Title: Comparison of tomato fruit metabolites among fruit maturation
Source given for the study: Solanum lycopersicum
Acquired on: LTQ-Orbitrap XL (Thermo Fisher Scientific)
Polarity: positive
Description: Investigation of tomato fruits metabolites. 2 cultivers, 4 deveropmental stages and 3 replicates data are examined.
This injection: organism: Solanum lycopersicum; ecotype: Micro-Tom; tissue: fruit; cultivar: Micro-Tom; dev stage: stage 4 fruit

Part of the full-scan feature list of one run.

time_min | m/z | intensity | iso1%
21.72 | 729.442 | 3.6e4 | -
21.76 | 452.749 | 9.4e4 | 57
21.76 | 619.208 | 4.7e4 | -
21.76 | 371.722 | 3.6e4 | -
21.79 | 1066.543 | 2.2e5 | 54
21.79 | 1050.548 | 9.8e4 | 59
21.79 | 533.775 | 7.1e4 | 42
21.81 | 842.490 | 2.0e5 | 54
21.81 | 534.291 | 1.4e5 | 54
21.81 | 680.437 | 5.3e4 | 29
21.81 | 951.480 | 5.3e4 | 59
21.81 | 1298.638 | 3.6e4 | 98
21.83 | 576.270 | 7.3e4 | 31
21.83 | 327.329 | 3.5e4 | -
21.91 | 572.299 | 2.3e5 | 62
21.91 | 670.416 | 1.5e5 | 34
21.96 | 1020.298 | 1.1e5 | 42
21.96 | 550.228 | 5.0e4 | 33
21.96 | 209.154 | 3.7e4 | -
21.99 | 474.233 | 1.4e5 | 26
21.99 | 650.390 | 1.3e5 | 43
21.99 | 464.249 | 4.7e4 | -
21.99 | 199.180 | 3.9e4 | -
22.02 | 195.088 | 2.3e5 | -
22.02 | 549.278 | 2.3e5 | 58
22.02 | 624.374 | 1.5e5 | 32
22.02 | 462.321 | 1.2e5 | 28
22.02 | 562.286 | 1.1e5 | 53
22.02 | 1106.538 | 7.4e4 | 56
22.02 | 265.023 | 3.9e4 | -
22.02 | 1080.523 | 3.8e4 | -
22.08 | 639.328 | 1.2e5 | 81
22.08 | 632.320 | 7.1e4 | 60
22.08 | 804.474 | 3.7e4 | -
22.08 | 772.448 | 3.4e4 | -
22.11 | 622.307 | 6.4e4 | 74
22.14 | 784.448 | 2.3e5 | 43
22.14 | 967.308 | 1.9e5 | 43
22.14 | 524.278 | 8.7e4 | 56
22.14 | 102.056 | 6.4e4 | -
